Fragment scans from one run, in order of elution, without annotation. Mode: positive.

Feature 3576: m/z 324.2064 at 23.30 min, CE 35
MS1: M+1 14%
strong (>30%): 268.1687
weak (<5%): 212.1565

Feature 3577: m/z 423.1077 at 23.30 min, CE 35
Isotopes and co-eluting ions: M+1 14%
strong (>30%): 170.9811 261.0157
medium (5-30%): 405.1153
weak (<5%): 291.1383 302.9382 387.1452

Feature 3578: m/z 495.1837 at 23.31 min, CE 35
strong (>30%): 333.2095 477.3668
medium (5-30%): 153.0202 171.0647 315.2351 332.3445
weak (<5%): 459.3239 476.2725

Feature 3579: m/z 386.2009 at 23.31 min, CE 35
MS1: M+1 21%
strong (>30%): 208.8493 325.0766
medium (5-30%): 144.8603 163.0447 277.1213 299.9378 324.3987 344.1514 370.0117 370.8044 379.1363
weak (<5%): 226.1059 240.0370 289.2763 297.3445 342.1324 347.0052

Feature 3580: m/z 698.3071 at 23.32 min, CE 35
strong (>30%): 490.3157 566.4289 587.0120 632.4709 680.2086
medium (5-30%): 363.1600 389.0836 418.0645 460.2294 498.2163 516.2396 537.9089 547.1194 593.7326 655.2295

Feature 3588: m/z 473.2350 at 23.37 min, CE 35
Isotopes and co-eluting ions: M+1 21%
strong (>30%): 134.0972 259.7071 265.1302 266.0338 383.9916 386.2116 397.3750 455.8248
medium (5-30%): 175.9717 207.2480 241.9191 247.0866 274.2008 280.0361 294.6968 341.9295 352.3552 355.9901 358.1580 370.1647 398.2016 400.0372 415.1328 416.8718 425.3775 428.3474 430.2208 430.9940 437.7360 462.1922 462.8092
weak (<5%): 198.8132

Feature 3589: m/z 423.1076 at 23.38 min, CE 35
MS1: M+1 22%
strong (>30%): 170.9547 261.0927
medium (5-30%): 405.1622
weak (<5%): 303.1506 387.0880

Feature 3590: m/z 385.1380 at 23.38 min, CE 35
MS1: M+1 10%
strong (>30%): 265.1281 367.1592
medium (5-30%): 205.0886 219.0480 223.0979 247.1684 349.2756
weak (<5%): 147.0748 229.0968 331.2861

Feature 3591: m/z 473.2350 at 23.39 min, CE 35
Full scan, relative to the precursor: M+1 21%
strong (>30%): 295.0792 312.8583 395.2579 457.2555
medium (5-30%): 134.0538 135.0851 216.0831 229.0415 261.1587 266.1918 267.2016 282.8706 311.1577 319.1078 327.2060 339.2596 342.7578 357.0157 371.3731 376.7903 428.2019 431.3046 437.8330 456.3204
weak (<5%): 162.9413 254.9252 260.1474 385.3128 417.3376 439.3456

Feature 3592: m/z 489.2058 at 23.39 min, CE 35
strong (>30%): 356.9922 359.0615 413.3000 476.2772 477.6523
medium (5-30%): 148.8575 245.0065 255.2280 263.1595 272.0397 277.8822 284.8787 308.9311 338.7331 343.7820 368.4438 376.1430 387.0557 409.0298 445.1372 447.9480 470.8818 471.6889

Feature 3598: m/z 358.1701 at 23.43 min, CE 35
strong (>30%): 294.8002
medium (5-30%): 114.9610 208.8614 258.2300 258.9520 341.1495
weak (<5%): 178.8543 225.9497 240.8120 339.3647

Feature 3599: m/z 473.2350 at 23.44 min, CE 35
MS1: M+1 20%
strong (>30%): 265.1152 266.1598 295.0605 340.8863 456.3254
medium (5-30%): 132.8598 175.0453 246.8892 258.1598 259.1173 276.0799 319.7929 342.3713 386.3164 427.2267 428.5089 437.2102 455.5393
weak (<5%): 159.1945 164.1698 176.0227 221.2666 259.9434 279.0759 296.2521 299.3728 311.8262 339.1846 343.0673 373.3392 374.1022 401.8586 406.7162 429.6608 430.3937 438.4719

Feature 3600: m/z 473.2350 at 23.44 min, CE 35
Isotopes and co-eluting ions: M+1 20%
strong (>30%): 265.0400 294.8835 312.9646 411.2617 429.2226 457.1981
medium (5-30%): 134.9791 162.8369 176.2090 229.1862 247.2319 258.9775 265.8397 267.2877 287.2714 288.9025 297.0400 303.2725 307.0894 325.0433 340.9326 357.2792 367.3609 370.2603 373.2634 375.0208 377.4309 379.6891 382.9371 413.4024 431.2335 447.9679
weak (<5%): 308.9727 341.8127 417.2715 432.8808

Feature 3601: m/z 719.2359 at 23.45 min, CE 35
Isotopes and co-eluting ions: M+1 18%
strong (>30%): 319.0344 577.5825 700.3848
medium (5-30%): 349.3790 396.3406 701.5200

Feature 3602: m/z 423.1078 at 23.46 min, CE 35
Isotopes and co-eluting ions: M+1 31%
strong (>30%): 170.9891 261.0698
medium (5-30%): 405.0754

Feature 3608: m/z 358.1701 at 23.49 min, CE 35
strong (>30%): 258.9133 295.0680 340.2779
medium (5-30%): 114.9862 208.9793 258.0342 294.2508 340.9481
weak (<5%): 132.9743 145.0009 162.8658 224.9462 226.0394 240.9717 276.8580 286.3096 338.9394

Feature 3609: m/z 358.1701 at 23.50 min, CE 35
strong (>30%): 295.0060 340.3534 341.0426
medium (5-30%): 114.9225 208.8320 227.1075 257.9547 258.8015 259.8258 294.2452 296.1060 313.1301 342.0579
weak (<5%): 151.0107 162.8282 178.9487 241.1510 277.0973 292.2287 314.7563

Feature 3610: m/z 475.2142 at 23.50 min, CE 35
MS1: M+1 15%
strong (>30%): 265.1037 266.1992 294.7972 313.0234 457.2986
medium (5-30%): 133.8306 145.0830 175.2259 215.1770 243.1562 253.1920 258.8208 260.0973 276.9907 295.8017 309.8487 312.2730 324.3913 325.3173 335.2488 340.7098 341.9021 343.4149 345.3015 374.9196 395.2011 403.1217 428.1825 429.0075 430.6806 433.7876 438.5025 439.3009 445.5352 452.9594 465.9413

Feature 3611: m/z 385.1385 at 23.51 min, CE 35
strong (>30%): 265.0633 367.2449
medium (5-30%): 205.1170 223.0930 247.0923 349.1541
weak (<5%): 146.9615 219.1632 229.1383 331.2430

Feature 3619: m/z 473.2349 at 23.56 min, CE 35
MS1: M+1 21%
strong (>30%): 265.0458
medium (5-30%): 133.1153 175.1119 258.7994 295.0754 340.9183 455.3821
weak (<5%): 228.9291 240.9536 281.1534 335.3343 343.2134 386.3075 427.1357

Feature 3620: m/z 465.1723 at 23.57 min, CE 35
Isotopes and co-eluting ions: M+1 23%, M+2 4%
strong (>30%): 333.1374
medium (5-30%): 171.0779 315.3108 447.2323
weak (<5%): 152.9709

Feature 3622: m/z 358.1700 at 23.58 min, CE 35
strong (>30%): 258.8685 294.9684 340.7087
medium (5-30%): 114.9253 226.1081 258.1156 339.7809
weak (<5%): 149.9630 162.9913 178.7838 225.0904 241.1546 293.7171 296.3231 312.3886

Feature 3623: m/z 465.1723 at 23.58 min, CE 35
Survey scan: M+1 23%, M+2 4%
strong (>30%): 333.2088
medium (5-30%): 171.0330 315.2003 334.1815 447.2634
weak (<5%): 153.0392 316.2953

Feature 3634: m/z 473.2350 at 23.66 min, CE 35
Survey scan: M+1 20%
strong (>30%): 265.1101
medium (5-30%): 133.1404 175.1824 258.7441 294.9919 340.9103 455.2309
weak (<5%): 277.0197 331.1177 339.0830 339.9479 427.0858

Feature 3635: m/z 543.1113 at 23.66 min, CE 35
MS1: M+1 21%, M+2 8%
strong (>30%): 337.1108 413.1152
medium (5-30%): 233.0735 309.0461 319.0934 336.1760 412.2932 525.3010

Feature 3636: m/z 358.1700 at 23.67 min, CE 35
strong (>30%): 258.7754 294.9711 340.7808
medium (5-30%): 114.9958 208.8216 227.1238 294.3477 296.0993 340.1001
weak (<5%): 162.8539 179.0498 240.7969 258.1108 260.1089 277.0392 313.1080

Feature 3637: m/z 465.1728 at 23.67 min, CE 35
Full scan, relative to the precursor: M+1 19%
strong (>30%): 333.1896
medium (5-30%): 171.0358 315.1462 447.1912

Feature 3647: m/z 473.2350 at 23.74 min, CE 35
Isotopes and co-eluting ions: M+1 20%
strong (>30%): 265.0505
medium (5-30%): 132.9983 175.1237 258.7290 294.9209 340.9658 427.2166 454.3528 455.2867
weak (<5%): 221.2112 241.2210 310.2603 340.2020 353.2623

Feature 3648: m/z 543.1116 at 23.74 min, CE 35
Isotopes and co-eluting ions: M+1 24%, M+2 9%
strong (>30%): 337.1151 413.1113
medium (5-30%): 233.0060 309.0671 336.1848 412.3327 525.2213
weak (<5%): 319.0708

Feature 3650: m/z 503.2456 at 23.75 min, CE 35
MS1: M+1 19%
strong (>30%): 239.1230 257.1836 325.2327 341.3855 373.3817 457.1948
medium (5-30%): 145.0640 266.1064 281.2597 294.9297 309.3726 326.1635 353.1288 367.1090 371.2455 381.1808 385.1088 402.8780 419.0946 436.4533 439.4243 441.4851 467.3273 485.3412
weak (<5%): 265.1292 355.2138 417.1446 485.9426

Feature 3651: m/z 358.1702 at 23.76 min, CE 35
strong (>30%): 258.7949 295.0661 340.6884
medium (5-30%): 115.0190 208.8643 258.0094 259.7461 296.0522 341.8093
weak (<5%): 151.1864 162.9253 178.9305 227.1075 228.9752 297.1956 313.2579 316.7781 329.1199 339.7469 350.8199

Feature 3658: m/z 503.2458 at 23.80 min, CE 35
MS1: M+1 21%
strong (>30%): 183.0260 239.1883 257.2583 283.2246 325.1637 331.2651 340.8597 356.6961 369.0866 385.3290 427.0658 456.9414 485.1611 490.7334
medium (5-30%): 163.0282 209.2187 256.0587 265.1763 267.2823 288.7721 298.9283 336.7277 370.7299 381.2899 384.2634 387.3175 459.0514

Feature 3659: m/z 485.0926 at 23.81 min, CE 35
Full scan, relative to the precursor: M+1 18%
strong (>30%): 355.0557
medium (5-30%): 467.2202
weak (<5%): 337.0524

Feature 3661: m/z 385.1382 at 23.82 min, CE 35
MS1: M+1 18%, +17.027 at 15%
strong (>30%): 265.0536 367.2231
medium (5-30%): 205.1214 219.1860 223.1758 229.1558 247.1715 349.2418
weak (<5%): 147.0578 301.2515 331.2148

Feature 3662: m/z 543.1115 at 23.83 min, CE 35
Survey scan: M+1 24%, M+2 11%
strong (>30%): 337.0543 338.0880 413.1048 414.1037
medium (5-30%): 233.0126 309.0734 525.2855 526.2259
weak (<5%): 310.1376 319.1865 339.1278 425.0865 426.2075

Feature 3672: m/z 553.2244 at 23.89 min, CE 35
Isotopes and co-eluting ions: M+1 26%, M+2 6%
strong (>30%): 183.0342
medium (5-30%): 164.9576

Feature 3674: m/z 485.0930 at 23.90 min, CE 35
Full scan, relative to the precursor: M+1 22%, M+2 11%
strong (>30%): 355.1429
medium (5-30%): 354.2969 467.3082
weak (<5%): 337.1746

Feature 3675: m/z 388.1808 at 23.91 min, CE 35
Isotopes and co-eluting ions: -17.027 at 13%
strong (>30%): 208.8743 325.0412
medium (5-30%): 145.0404 162.9907 369.2607
weak (<5%): 127.1640 205.0169 206.1835 288.3454 289.0813 298.0639 299.9533 324.2880 343.9993 347.0315 378.8442

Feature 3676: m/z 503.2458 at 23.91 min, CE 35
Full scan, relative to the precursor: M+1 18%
strong (>30%): 183.1338 208.8779 325.1272 441.4616 450.3341 485.3505
medium (5-30%): 147.0683 165.0931 232.8892 239.2550 257.2626 271.2609 295.1669 311.1574 319.3375 321.0964 326.3114 327.3607 341.1826 353.0579 355.3187 369.0670 371.1464 373.1105 380.3296 385.1718 400.8154 427.3371 455.8059 456.6912 467.1630 482.9422 493.8747
weak (<5%): 367.3389 387.2650

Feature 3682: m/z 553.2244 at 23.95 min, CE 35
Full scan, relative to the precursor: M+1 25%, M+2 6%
strong (>30%): 183.1003
medium (5-30%): 164.9972
weak (<5%): 182.1178

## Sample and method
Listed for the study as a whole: Petroselinum crispum, blank sample
Acquired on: LTQ-FT (Thermo Fisher Scientific)
Run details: treatment: cultivation shelf grown, 15N labeled; organism: Petroselinum crispum; cultivar: Paramount
Project: LC-MS analysis of parsley
